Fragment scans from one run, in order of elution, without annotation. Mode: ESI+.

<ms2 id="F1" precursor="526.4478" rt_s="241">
<mz>88.112 133.080 301.147 338.340 340.332 360.321 415.280 417.379 419.236 435.392 439.311 461.344 461.385 461.409 475.299 492.334 492.410 497.281 497.387 497.402 497.446 526.453</mz>
<intensity>7392 3667 3484 6572 3703 8666 2387 3076 2228 2269 4209 5136 3569 3337 7114 4270 9999 5410 2612 6796 2240 2881</intensity>
</ms2>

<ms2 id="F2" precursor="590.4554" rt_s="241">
<mz>104.106 184.071 301.145 338.349 360.321 363.172 419.251 492.405 526.442 581.355 581.454 590.455</mz>
<intensity>329 343 348 380 339 314 399 1216 517 344 9652 9999</intensity>
</ms2>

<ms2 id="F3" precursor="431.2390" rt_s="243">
<mz>59.064 116.107 156.138 157.141 174.148 175.151 180.168 226.176 297.279 297.305 298.280 308.190 308.217 325.131 325.155 325.206 325.235 325.281 325.330 413.377 414.364 414.392</mz>
<intensity>605 441 1552 1301 6599 3779 569 1048 1475 457 4997 505 1050 546 1435 1967 2883 2022 9999 816 863 586</intensity>
</ms2>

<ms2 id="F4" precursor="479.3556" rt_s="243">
<mz>88.112 89.116 153.053 298.283 325.328 419.351 431.252 431.394 461.369</mz>
<intensity>9999 2342 449 436 320 846 1627 4148 643</intensity>
</ms2>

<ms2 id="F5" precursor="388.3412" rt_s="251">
<mz>55.056 57.073 71.086 101.059 111.044 129.054 147.063 241.179 259.188 321.319 338.216 338.342 350.338 371.168 371.200 371.317 388.343</mz>
<intensity>301 563 561 668 1306 7055 5419 2408 3164 726 492 4663 3017 319 503 9999 909</intensity>
</ms2>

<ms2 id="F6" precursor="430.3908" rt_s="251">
<mz>59.063 129.054 147.064 156.137 174.148 241.179 259.189 297.279 338.225 338.344 350.293 350.342 371.199 371.221 371.314 388.206 388.245 388.341 388.358 412.371 413.368 430.388</mz>
<intensity>255 246 1184 392 1645 1339 1977 1388 233 2676 212 1559 355 320 6611 206 280 334 514 248 301 9999</intensity>
</ms2>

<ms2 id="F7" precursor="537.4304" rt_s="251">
<mz>156.139 174.148 241.179 259.190 297.281 321.314 338.337 350.344 371.316 430.391 537.428</mz>
<intensity>479 1209 351 1065 1710 315 1080 987 3964 9999 597</intensity>
</ms2>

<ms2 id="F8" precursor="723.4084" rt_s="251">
<mz>59.062 184.073 205.086 279.163 297.273 301.142 302.153 350.340 371.311 419.429 430.391 437.436 526.471 539.467 557.447 562.425 562.489 563.488 580.440 606.451 606.502 723.414</mz>
<intensity>1085 2425 464 1276 812 1195 627 499 1338 624 3459 1269 459 620 463 733 604 498 9999 9774 590 2157</intensity>
</ms2>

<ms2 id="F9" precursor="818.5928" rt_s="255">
<mz>184.073 786.519 800.586 818.590</mz>
<intensity>1445 9496 1637 9999</intensity>
</ms2>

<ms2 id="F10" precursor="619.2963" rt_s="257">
<mz>279.232 375.328 447.346 523.453 541.461 559.474 563.232 576.425 576.499 589.287 619.297</mz>
<intensity>4152 330 410 662 1465 9833 484 424 6996 1410 9999</intensity>
</ms2>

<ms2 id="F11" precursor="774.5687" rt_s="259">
<mz>184.073 647.514 756.557 774.567</mz>
<intensity>2549 1071 9999 6327</intensity>
</ms2>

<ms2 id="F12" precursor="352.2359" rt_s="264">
<mz>74.097 324.325 350.345 352.235</mz>
<intensity>1023 9999 3908 412</intensity>
</ms2>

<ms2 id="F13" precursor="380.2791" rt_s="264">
<mz>102.126 195.126 307.207 324.325 335.208 350.341 352.237 352.348 380.284</mz>
<intensity>5341 370 410 9999 342 4414 863 801 478</intensity>
</ms2>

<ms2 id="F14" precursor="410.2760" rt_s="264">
<mz>59.061 132.135 149.024 150.029 151.030 195.119 251.044 307.217 324.240 324.326 335.309 350.341 352.237 352.358 363.308 380.241 380.298 393.297</mz>
<intensity>317 536 927 469 485 381 310 612 546 9999 460 5532 954 1467 372 408 579 498</intensity>
</ms2>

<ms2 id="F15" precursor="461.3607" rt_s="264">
<mz>71.064 149.021 149.056 150.031 195.063 195.069 324.220 324.326 350.344 352.350 363.302 380.220 380.273 393.275 393.293 410.265 410.298 410.359 419.345 443.347 443.369 461.356</mz>
<intensity>681 1922 884 585 768 587 984 9999 5639 1207 962 615 1705 542 584 2434 2483 767 1163 531 974 1704</intensity>
</ms2>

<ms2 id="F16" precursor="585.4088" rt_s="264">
<mz>149.062 150.026 177.090 195.064 195.124 324.324 350.345 352.245 352.353 380.224 380.277 393.295 410.277 410.381 419.348 419.366 443.332 443.367 461.257 461.359 461.397 585.412</mz>
<intensity>631 460 563 1097 657 9999 5292 882 1891 1421 1237 1544 2998 714 866 577 693 544 606 2646 981 7919</intensity>
</ms2>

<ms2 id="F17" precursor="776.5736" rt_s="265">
<mz>184.072 185.075 673.526 758.557 772.548 776.567</mz>
<intensity>2510 353 9999 5102 4785 4553</intensity>
</ms2>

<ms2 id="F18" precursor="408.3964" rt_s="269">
<mz>71.087 149.022 167.033 195.123 279.159 303.302 321.314 338.341 391.285 396.259 396.394</mz>
<intensity>453 9711 1637 410 546 796 1302 9999 2895 593 637</intensity>
</ms2>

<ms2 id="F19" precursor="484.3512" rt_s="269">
<mz>101.059 149.023 167.032 279.163 303.297 321.317 338.342 391.286 396.377 396.400 408.304 408.412 419.305 419.324 419.349 419.386 467.317 467.346</mz>
<intensity>383 8886 1374 1066 745 1438 9999 3347 494 450 313 313 1488 612 349 826 536 776</intensity>
</ms2>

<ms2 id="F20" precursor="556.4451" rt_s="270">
<mz>133.086 149.022 167.032 203.124 271.282 279.153 321.308 338.338 371.215 391.282 396.405 419.317 467.302 484.317 484.349 498.271 498.327 498.355 498.376 498.398 498.454 539.479</mz>
<intensity>1352 1889 1317 1023 815 740 793 9999 968 4475 1504 3117 1239 975 1089 1047 2649 2467 1428 930 1604 1089</intensity>
</ms2>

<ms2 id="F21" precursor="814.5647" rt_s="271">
<mz>149.024 184.072 279.157 338.340 391.283 580.539 636.438 695.515 738.518 780.551 796.543 798.566 814.562</mz>
<intensity>427 3415 368 372 2751 964 483 1445 304 9999 1710 7231 2815</intensity>
</ms2>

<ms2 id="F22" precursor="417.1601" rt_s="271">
<mz>57.071 147.019 147.116 163.075 165.028 210.992 213.166 215.140 223.050 229.001 271.201 279.114 301.143 305.031 335.181 343.164 360.163 360.202 360.321 361.092 361.109 417.158</mz>
<intensity>332 295 995 1164 228 174 128 341 516 678 235 460 276 338 740 164 216 160 3098 484 261 9999</intensity>
</ms2>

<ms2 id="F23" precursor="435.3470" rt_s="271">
<mz>147.116 163.075 215.140 223.049 229.003 271.208 279.112 305.034 335.179 360.325 361.099 417.159 417.247 418.162 435.346</mz>
<intensity>760 315 311 442 725 335 337 457 608 1741 783 9999 631 1422 554</intensity>
</ms2>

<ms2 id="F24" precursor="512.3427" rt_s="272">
<mz>165.031 229.000 305.030 361.099 417.160 473.222 483.354 500.377</mz>
<intensity>423 316 459 804 9999 3449 718 1003</intensity>
</ms2>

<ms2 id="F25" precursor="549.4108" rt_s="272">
<mz>229.002 327.202 361.097 417.158 473.221 473.324 483.356 500.367 500.395 512.313 512.342 512.409 549.408</mz>
<intensity>626 453 901 9999 3474 428 399 361 445 450 1115 940 1521</intensity>
</ms2>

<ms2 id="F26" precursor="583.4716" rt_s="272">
<mz>228.999 265.113 305.039 327.203 353.133 361.101 417.160 418.166 473.221 483.347 489.252 500.371 507.270 512.324 512.359 512.411 512.431 532.397 532.420 549.391 549.423 583.468</mz>
<intensity>332 309 599 387 373 980 9999 332 2854 317 627 721 325 420 1045 718 551 327 312 716 925 1734</intensity>
</ms2>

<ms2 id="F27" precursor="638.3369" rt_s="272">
<mz>377.090 417.158 473.221 583.472 621.311 638.336</mz>
<intensity>319 1077 441 388 9999 2885</intensity>
</ms2>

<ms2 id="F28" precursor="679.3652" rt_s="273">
<mz>59.062 377.087 621.312 638.340 675.310 675.535 679.364</mz>
<intensity>1305 222 7157 1421 325 413 9999</intensity>
</ms2>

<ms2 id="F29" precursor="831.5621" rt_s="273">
<mz>184.073 301.139 413.267 621.311 638.339 679.360 691.422 806.567 824.577 831.571</mz>
<intensity>3191 657 2037 2157 590 6489 535 9999 8197 553</intensity>
</ms2>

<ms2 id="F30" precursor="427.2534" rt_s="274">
<mz>59.063 149.023 197.009 205.085 229.000 251.193 267.269 279.107 313.129 313.151 313.244 366.197 366.224 366.266 393.378 410.284 411.114 411.206 411.274 411.295 411.385 427.252</mz>
<intensity>633 3337 1562 2429 998 1307 1617 2165 876 2719 1752 710 1341 9042 3469 1002 836 1672 3117 836 9999 8900</intensity>
</ms2>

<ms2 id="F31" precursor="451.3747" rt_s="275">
<mz>59.065 149.020 175.132 228.998 232.999 233.180 279.105 313.147 360.321 366.205 366.262 366.281 393.386 411.305 411.385 425.286 425.313 427.252 427.333 442.303 442.334 451.374</mz>
<intensity>2153 398 564 422 674 665 573 644 401 429 1169 397 445 509 1495 420 3235 3921 483 2403 3637 9999</intensity>
</ms2>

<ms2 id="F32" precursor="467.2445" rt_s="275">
<mz>149.024 175.132 232.996 233.175 247.004 366.249 411.389 425.319 427.251 427.317 427.385 442.305 442.341 451.380 467.244</mz>
<intensity>313 345 424 375 309 327 1405 2883 2158 442 574 1999 2442 9999 5976</intensity>
</ms2>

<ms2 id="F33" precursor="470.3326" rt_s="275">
<mz>87.045 117.088 175.135 233.175 261.171 291.219 366.264 411.367 411.395 425.313 427.238 427.262 442.278 442.303 442.323 442.346 442.367 451.315 451.377 453.317 467.246 470.337</mz>
<intensity>789 471 738 678 362 446 1224 591 843 1836 826 1109 680 437 811 796 366 649 9999 1373 8388 3484</intensity>
</ms2>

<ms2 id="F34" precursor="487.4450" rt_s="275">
<mz>59.062 203.130 247.011 366.240 366.261 393.372 411.370 425.322 427.260 442.295 442.314 442.333 451.272 451.376 453.320 467.250 467.324 467.368 470.258 470.293 470.339 470.420</mz>
<intensity>1276 673 507 771 992 799 981 2715 2500 467 739 1405 600 8832 2595 9999 1046 523 1049 981 5410 568</intensity>
</ms2>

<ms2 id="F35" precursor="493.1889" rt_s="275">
<mz>102.128 103.132 159.081 223.052 366.260 411.388 425.320 427.256 442.310 442.344 451.341 451.375 453.311 467.244 469.353 470.249 470.334 470.370 470.420 487.266 487.378 493.193</mz>
<intensity>1760 627 1191 1875 920 789 1119 1473 1333 1883 680 9999 1106 9140 843 1290 3552 1028 1141 707 1161 4726</intensity>
</ms2>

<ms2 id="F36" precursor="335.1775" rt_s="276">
<mz>57.074 149.022 173.119 191.111 215.149 231.157 271.201 279.104 279.135 289.200 292.213 307.176 307.206 324.200 324.232 324.247 324.331</mz>
<intensity>311 654 1247 342 363 940 815 413 413 1872 564 723 2549 890 1262 519 9999</intensity>
</ms2>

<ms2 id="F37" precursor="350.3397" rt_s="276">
<mz>86.093 112.078 149.024 151.096 154.118 173.093 215.149 271.202 279.110 279.179 307.174 307.217 324.214 324.240 324.330 335.123 335.143 335.165 335.184 335.218 335.247 350.343</mz>
<intensity>360 390 621 523 400 323 360 708 385 410 511 726 663 470 3747 2084 582 855 554 562 281 9999</intensity>
</ms2>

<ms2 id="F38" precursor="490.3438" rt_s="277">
<mz>215.143 223.052 241.063 271.206 279.114 305.034 335.177 361.096 361.193 417.160 417.253 473.319</mz>
<intensity>642 1114 312 1008 1389 842 2474 2081 954 9999 878 2153</intensity>
</ms2>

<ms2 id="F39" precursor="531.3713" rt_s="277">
<mz>59.062 215.140 223.050 249.068 271.203 279.112 305.032 305.131 335.179 361.096 361.191 417.159 417.258 473.319 477.216 531.364</mz>
<intensity>481 489 742 350 859 911 914 644 2243 2010 2544 9999 1666 3830 301 823</intensity>
</ms2>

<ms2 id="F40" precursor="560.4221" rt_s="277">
<mz>88.111 223.051 243.172 271.205 279.119 305.036 305.136 335.178 350.342 361.100 361.197 417.157 417.254 473.318 490.248 490.336 531.287 531.374 531.437 560.419</mz>
<intensity>705 425 337 945 1090 595 671 2165 312 1608 2472 9999 2243 4023 326 469 407 3188 362 1946</intensity>
</ms2>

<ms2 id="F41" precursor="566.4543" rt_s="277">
<mz>104.108 184.073 223.050 224.051 271.210 279.115 305.032 305.136 335.177 361.096 361.183 361.202 417.160 417.253 473.320 490.401 510.192 531.334 531.374 560.420 560.452 566.455</mz>
<intensity>409 387 322 208 358 465 455 345 1155 498 336 580 4055 864 2073 245 1113 234 1258 919 392 9999</intensity>
</ms2>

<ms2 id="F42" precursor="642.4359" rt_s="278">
<mz>159.080 215.143 223.052 241.062 271.206 279.116 297.126 321.028 335.178 377.093 397.061 433.156 453.125 509.187 565.250 621.312 625.318 625.411</mz>
<intensity>311 773 4152 846 1355 2893 601 384 979 503 1514 1920 5707 9999 2335 9311 1611 353</intensity>
</ms2>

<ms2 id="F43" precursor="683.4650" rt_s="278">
<mz>184.073 509.188 511.190 567.253 621.310 622.308 623.318 624.435 625.323 661.269 661.530</mz>
<intensity>4907 565 443 501 962 970 6147 304 346 348 9999</intensity>
</ms2>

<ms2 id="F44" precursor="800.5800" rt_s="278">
<mz>184.072 708.417 782.569 800.578</mz>
<intensity>1582 9999 5175 4841</intensity>
</ms2>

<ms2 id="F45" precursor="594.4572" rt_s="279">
<mz>223.051 271.205 279.113 335.176 397.060 397.384 453.124 509.186 565.248</mz>
<intensity>1327 372 888 480 343 1638 1813 6503 9999</intensity>
</ms2>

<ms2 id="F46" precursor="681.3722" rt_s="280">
<mz>223.051 271.206 279.115 335.178 453.124 509.186 565.249 621.311 622.322 659.269 681.373</mz>
<intensity>356 449 540 811 859 3049 3000 9999 382 381 1883</intensity>
</ms2>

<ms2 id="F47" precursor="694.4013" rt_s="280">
<mz>74.097 184.072 215.144 223.052 271.206 279.115 335.177 397.064 453.121 509.187 565.250 579.535 621.313 622.317 681.373 694.402</mz>
<intensity>1304 205 212 830 555 922 932 354 2315 6489 3232 2619 6435 347 563 9999</intensity>
</ms2>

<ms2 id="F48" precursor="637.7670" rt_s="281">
<mz>215.143 223.051 241.195 243.174 271.205 279.114 297.126 335.177 397.060 433.154 453.122 509.185 565.247 619.336 621.310 622.360 622.751 622.951 623.133 623.320 623.531</mz>
<intensity>690 1211 335 338 1523 1572 325 2353 651 464 2397 6967 6894 497 9999 630 911 711 804 545 367</intensity>
</ms2>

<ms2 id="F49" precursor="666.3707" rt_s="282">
<mz>213.162 215.142 223.050 241.060 243.174 271.204 279.114 297.124 335.177 377.090 397.060 433.153 453.123 509.186 565.249 621.311 666.370</mz>
<intensity>302 571 1882 558 388 1267 2005 623 1271 358 1438 1063 5087 9999 2600 5937 2118</intensity>
</ms2>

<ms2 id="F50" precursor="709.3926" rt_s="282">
<mz>88.112 89.115 184.073 621.307 679.366 699.548 707.164</mz>
<intensity>6422 1700 1353 900 9999 4750 488</intensity>
</ms2>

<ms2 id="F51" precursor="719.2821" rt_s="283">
<mz>184.073 679.366 701.559 709.422 711.422 717.383 717.560 719.281</mz>
<intensity>6868 587 317 9999 2087 584 337 4357</intensity>
</ms2>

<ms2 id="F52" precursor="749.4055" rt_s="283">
<mz>129.101 184.072 701.560 709.417 711.421 719.275 719.398 719.575 737.281 737.309 749.411</mz>
<intensity>1686 5112 381 6425 1313 5307 507 9999 578 385 918</intensity>
</ms2>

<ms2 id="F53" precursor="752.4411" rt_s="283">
<mz>132.137 184.072 643.284 679.354 701.564 709.421 711.414 717.381 719.278 719.396 719.572 737.279 737.305 749.407 752.443</mz>
<intensity>8813 1980 396 319 400 5346 740 307 3442 361 9999 405 425 691 4536</intensity>
</ms2>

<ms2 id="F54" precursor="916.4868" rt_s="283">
<mz>184.072 509.183 565.252 621.312 638.339 709.420 719.260 719.293 719.570 752.446 780.558 798.566</mz>
<intensity>3093 448 842 9145 3615 1538 334 720 2829 1532 9999 6972</intensity>
</ms2>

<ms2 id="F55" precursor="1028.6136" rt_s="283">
<mz>509.184 565.248 621.312 638.340 719.572 780.556 798.565 1028.622</mz>
<intensity>393 825 9999 3681 565 2057 1600 767</intensity>
</ms2>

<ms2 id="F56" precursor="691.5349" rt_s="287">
<mz>71.062 184.073 215.143 223.051 241.063 271.206 279.115 297.126 301.142 335.178 397.061 413.267 433.155 453.121 509.186 565.249 621.312 691.542</mz>
<intensity>283 3669 242 1382 233 504 953 205 1232 463 583 3672 568 2546 4821 1546 6381 9999</intensity>
</ms2>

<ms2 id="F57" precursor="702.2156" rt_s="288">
<mz>184.073 299.061 301.140 355.070 359.031 371.101 413.269 429.089 445.121 509.187 621.312 643.296 644.295 691.386 691.541 702.218</mz>
<intensity>6928 323 824 955 413 1077 3300 628 857 456 714 677 569 2618 9999 1844</intensity>
</ms2>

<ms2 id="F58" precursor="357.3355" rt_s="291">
<mz>267.268 322.320 339.223 339.331 340.351</mz>
<intensity>1059 390 702 9999 738</intensity>
</ms2>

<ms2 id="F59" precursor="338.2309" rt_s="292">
<mz>55.059 59.062 60.064 60.082 69.069 97.101 101.059 121.098 123.123 128.101 135.119 137.133 159.061 177.164 256.262 321.314</mz>
<intensity>486 9999 2325 1367 428 323 1887 577 509 445 1001 537 330 392 525 1057</intensity>
</ms2>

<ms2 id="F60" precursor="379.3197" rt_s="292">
<mz>127.085 135.116 149.136 232.956 250.089 256.263 303.318 321.190 321.314 321.332 338.181 338.207 338.221 338.342 379.322</mz>
<intensity>326 953 513 552 381 386 588 340 1037 475 621 646 1229 9999 798</intensity>
</ms2>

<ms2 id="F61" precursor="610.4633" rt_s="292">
<mz>149.023 165.090 167.032 275.162 293.172 321.318 338.224 338.343 379.317 419.321 431.390 593.438 610.470</mz>
<intensity>9999 2350 375 1269 683 424 780 3364 1117 5976 3838 654 2267</intensity>
</ms2>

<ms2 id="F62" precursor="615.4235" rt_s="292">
<mz>149.024 165.091 167.033 275.161 293.172 321.311 338.213 338.284 338.343 379.233 379.321 417.993 419.319 431.390 452.368 593.422 610.389 610.469 615.425</mz>
<intensity>3405 2998 409 1177 458 552 1038 332 2939 528 1351 554 5078 8695 360 923 279 2553 9999</intensity>
</ms2>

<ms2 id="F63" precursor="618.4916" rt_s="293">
<mz>149.022 165.089 275.162 293.181 338.222 338.342 419.314 419.336 431.389 452.360 593.443 610.468 610.507 615.424</mz>
<intensity>720 1065 621 588 442 1115 1893 572 3730 346 370 1221 742 9999</intensity>
</ms2>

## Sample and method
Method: QTOF positive mode
Run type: pooled QC
Study: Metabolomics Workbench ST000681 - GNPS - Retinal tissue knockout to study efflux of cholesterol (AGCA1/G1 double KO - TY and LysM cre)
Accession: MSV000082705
